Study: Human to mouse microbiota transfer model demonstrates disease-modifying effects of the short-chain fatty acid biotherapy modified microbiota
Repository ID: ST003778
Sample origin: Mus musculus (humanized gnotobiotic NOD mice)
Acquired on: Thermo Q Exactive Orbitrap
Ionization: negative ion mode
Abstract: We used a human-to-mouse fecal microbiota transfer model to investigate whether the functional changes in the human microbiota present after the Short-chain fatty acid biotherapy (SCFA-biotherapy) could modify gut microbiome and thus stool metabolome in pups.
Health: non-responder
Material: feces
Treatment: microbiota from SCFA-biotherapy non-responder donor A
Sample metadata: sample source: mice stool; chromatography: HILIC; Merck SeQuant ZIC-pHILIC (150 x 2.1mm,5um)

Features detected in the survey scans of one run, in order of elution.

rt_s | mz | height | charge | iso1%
349 | 286.093 | 4.4e5 | - | -
349 | 344.109 | 2.8e5 | - | -
349 | 209.046 | 6.8e5 | - | -
349 | 137.061 | 4.6e5 | - | -
349 | 193.017 | 3.5e5 | - | -
349 | 262.108 | 2.7e5 | - | -
350 | 217.072 | 1.1e6 | - | -
350 | 298.093 | 4.1e5 | - | -
350 | 288.156 | 3.6e5 | - | -
350 | 340.140 | 2.8e5 | - | -
351 | 322.142 | 3.0e5 | - | -
353 | 125.061 | 2.6e5 | - | -
354 | 245.067 | 1.3e6 | - | -
354 | 121.058 | 3.6e5 | - | -
355 | 201.124 | 1.5e6 | - | -
355 | 340.103 | 3.8e5 | - | -
355 | 101.024 | 2.7e5 | - | -
355 | 332.114 | 2.6e5 | - | -
356 | 393.082 | 6.4e5 | - | -
356 | 271.071 | 4.1e5 | - | -
356 | 269.115 | 3.3e5 | - | -
358 | 253.051 | 4.5e5 | - | -
359 | 184.061 | 2.2e6 | - | -
359 | 231.135 | 1.0e6 | - | -
359 | 310.092 | 9.4e5 | - | -
359 | 285.098 | 5.4e5 | - | -
359 | 188.035 | 3.1e5 | - | -
359 | 319.083 | 3.0e5 | - | -
359 | 329.183 | 2.6e5 | - | -
359 | 243.124 | 1.1e6 | - | -
359 | 226.072 | 6.9e5 | - | -
359 | 269.045 | 6.2e5 | - | -
359 | 194.046 | 5.6e5 | - | -
359 | 170.082 | 4.2e5 | - | -
359 | 212.056 | 3.9e5 | - | -
359 | 153.056 | 3.1e5 | - | -
360 | 240.060 | 5.9e5 | - | -
360 | 223.109 | 3.9e5 | - | -
360 | 269.099 | 3.0e5 | - | -
362 | 228.060 | 3.4e5 | - | -
363 | 282.061 | 7.0e5 | - | -
365 | 315.124 | 1.3e6 | 1 | 20
365 | 403.172 | 2.7e5 | - | -
366 | 149.028 | 9.4e5 | - | -
369 | 258.145 | 3.3e5 | - | -
370 | 173.045 | 4.4e5 | - | -
370 | 465.303 | 2.7e5 | - | -
371 | 176.039 | 5.0e5 | - | -
374 | 242.066 | 6.2e5 | - | -
379 | 144.975 | 8.6e5 | - | -
379 | 217.119 | 2.6e5 | - | -
384 | 188.093 | 3.1e5 | - | -
385 | 106.041 | 3.4e5 | - | -
386 | 100.985 | 2.0e6 | - | -
392 | 122.967 | 3.3e5 | - | -
398 | 248.093 | 4.6e5 | - | -
401 | 207.012 | 7.2e5 | - | -
404 | 237.040 | 2.1e6 | 1 | 11
404 | 407.280 | 2.1e6 | 1 | 28
404 | 256.065 | 9.8e5 | - | -
404 | 193.017 | 3.4e5 | - | -
405 | 106.041 | 1.7e6 | - | -
405 | 353.049 | 6.2e5 | - | -
405 | 297.146 | 4.6e5 | - | -
405 | 208.061 | 4.4e5 | - | -
406 | 131.071 | 1.1e6 | - | -
410 | 108.996 | 4.1e5 | - | -
411 | 291.049 | 5.8e5 | - | -
424 | 184.968 | 3.2e5 | - | -
430 | 188.939 | 2.7e5 | - | -
436 | 135.971 | 1.4e6 | - | -
438 | 87.045 | 1.8e6 | - | -
438 | 431.119 | 3.4e5 | - | -
441 | 121.041 | 2.7e5 | - | -
443 | 291.138 | 5.6e5 | - | -
445 | 221.155 | 3.6e5 | - | -
448 | 143.108 | 6.3e5 | - | -
448 | 404.273 | 3.0e5 | - | -
449 | 257.082 | 2.3e6 | - | -
449 | 106.041 | 2.3e6 | - | -
449 | 316.135 | 1.6e6 | - | -
449 | 145.051 | 4.5e5 | - | -
449 | 109.041 | 4.1e5 | - | -
449 | 199.170 | 4.0e5 | - | -
450 | 207.012 | 1.8e6 | - | -
450 | 227.201 | 1.4e6 | - | -
450 | 485.326 | 3.7e5 | - | -
450 | 284.268 | 3.5e5 | - | -
450 | 150.989 | 3.4e5 | - | -
451 | 281.130 | 1.6e6 | 2 | 40
451 | 511.123 | 3.6e5 | - | -
452 | 293.176 | 2.5e6 | 1 | 24
452 | 514.327 | 2.5e6 | 1 | 23
452 | 487.306 | 1.2e6 | 1 | 36
452 | 454.284 | 3.4e5 | - | -
453 | 116.934 | 1.8e6 | - | -
453 | 323.626 | 1.5e6 | - | -
453 | 289.630 | 9.0e5 | - | -
453 | 240.052 | 7.8e5 | - | -
454 | 94.980 | 1.6e6 | - | -
